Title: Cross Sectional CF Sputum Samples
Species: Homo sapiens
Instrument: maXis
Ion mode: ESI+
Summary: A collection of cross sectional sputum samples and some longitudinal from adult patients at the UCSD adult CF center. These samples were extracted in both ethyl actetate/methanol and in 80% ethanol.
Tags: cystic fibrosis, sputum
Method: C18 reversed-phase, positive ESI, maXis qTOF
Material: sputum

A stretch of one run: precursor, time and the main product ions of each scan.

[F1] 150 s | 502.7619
Product m/z:
147.0451, 185.1362, 201.0604, 215.1155, 238.0980, 244.1104, 245.0535, 245.1091, 254.1439, 260.1589, 271.1308, 333.1667, 341.1700, 353.1892, 372.6824, 381.2021, 471.7601, 479.2655
Rel. Int.:
191, 178, 161, 173, 155, 589, 137, 152, 278, 143, 137, 136, 999, 221, 143, 202, 139, 205

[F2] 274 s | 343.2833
Product m/z:
93.0330, 94.0504, 95.0530, 109.0665, 112.9719, 117.9674, 120.9338, 183.0861, 183.1520, 189.0169, 192.0137, 212.1738, 240.0379, 240.1673, 240.2143, 241.2169, 242.2194, 242.8801
Rel. Int.:
58, 70, 90, 135, 64, 64, 57, 67, 77, 57, 55, 86, 47, 64, 999, 351, 94, 47

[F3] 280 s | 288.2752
Product m/z:
81.0432, 88.0379, 103.0201, 106.0520, 120.0521, 121.0323, 133.0417, 149.0918, 185.1094, 187.1030, 229.0290, 270.2570, 271.2613, 288.2742
Rel. Int.:
163, 136, 108, 406, 117, 110, 148, 98, 62, 170, 124, 81, 105, 999

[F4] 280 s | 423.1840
Product m/z:
92.9966, 120.1240, 125.0220, 140.0393, 154.0758, 154.9838, 172.0151, 173.0198, 174.9984, 187.0241, 190.0264, 191.0276, 255.1967, 303.0956, 335.1744, 349.1059, 367.1138, 400.2529
Rel. Int.:
111, 144, 130, 130, 154, 204, 877, 249, 117, 124, 999, 245, 113, 148, 113, 325, 198, 183

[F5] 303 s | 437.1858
Product m/z:
107.0535, 110.0408, 119.0518, 129.0721, 130.9468, 134.9718, 154.9797, 172.0169, 173.0214, 231.1459, 247.1684, 265.0884, 292.1424, 303.1046, 304.1038, 320.0549, 338.0995, 437.1851
Rel. Int.:
50, 48, 42, 51, 46, 44, 91, 44, 39, 43, 39, 41, 39, 107, 46, 46, 72, 999

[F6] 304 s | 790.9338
Product m/z:
110.8849, 147.0475, 174.0653, 184.0506, 202.0602, 203.0699, 212.0805, 259.0829, 339.2753, 341.1303, 342.1399, 358.1610, 437.1909, 438.1876, 490.2784, 603.5305, 604.5333, 619.1470
Rel. Int.:
159, 565, 196, 878, 283, 172, 179, 287, 179, 361, 264, 999, 302, 249, 242, 321, 159, 257

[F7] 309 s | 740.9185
Product m/z:
130.0179, 143.0876, 147.0490, 159.0640, 184.0500, 185.0508, 212.0869, 313.2101, 341.1339, 358.1602, 360.1732, 414.2013, 437.1882, 438.1900, 516.3790, 561.1368, 708.8106, 738.4915
Rel. Int.:
197, 165, 140, 325, 999, 208, 195, 137, 348, 386, 178, 181, 500, 192, 149, 132, 133, 195

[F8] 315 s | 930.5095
Product m/z:
86.0610, 104.0708, 146.9533, 437.1826, 438.1896, 457.2211, 457.3397, 458.2309, 494.3141, 499.9241, 504.2924, 516.3006, 517.3035, 517.3691, 518.3000
Rel. Int.:
33, 107, 30, 46, 55, 147, 31, 32, 34, 35, 57, 999, 183, 35, 79

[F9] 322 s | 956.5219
Product m/z:
104.0730, 184.0575, 337.2648, 352.2930, 460.2692, 478.2852, 478.3633, 479.2945, 482.3138, 483.2394, 500.2670, 524.2651, 542.3164, 542.3800, 543.3168, 544.3194, 546.2665, 636.2591
Rel. Int.:
112, 73, 108, 73, 108, 96, 70, 95, 76, 92, 76, 93, 999, 132, 339, 103, 111, 72

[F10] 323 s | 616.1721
Product m/z:
104.0729, 107.0551, 168.0414, 186.0625, 203.1605, 231.0914, 299.9720, 335.2140, 337.0875, 337.2629, 437.1842, 456.9386, 483.2372, 506.2327, 557.1586, 557.2327, 558.1611, 616.1730
Rel. Int.:
233, 160, 125, 106, 114, 125, 114, 122, 108, 135, 112, 131, 112, 133, 498, 120, 212, 999

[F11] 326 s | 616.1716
Product m/z:
95.0482, 104.0731, 126.0200, 283.0164, 283.2706, 335.0621, 339.2778, 340.2806, 389.1625, 437.1945, 448.2143, 468.2351, 486.3845, 498.2008, 530.3370, 557.1578, 558.1686, 616.1744
Rel. Int.:
108, 207, 93, 95, 99, 108, 540, 127, 98, 120, 95, 96, 99, 111, 104, 438, 148, 999

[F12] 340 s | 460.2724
Product m/z:
91.0183, 120.9316, 133.0691, 145.9738, 159.1190, 176.9697, 177.9703, 194.9838, 204.1848, 209.1092, 228.9596, 289.9344, 319.2586, 337.2597, 399.2261, 417.2284, 418.2325, 418.2728
Rel. Int.:
114, 209, 103, 129, 110, 319, 112, 120, 104, 110, 114, 104, 112, 192, 154, 999, 365, 106
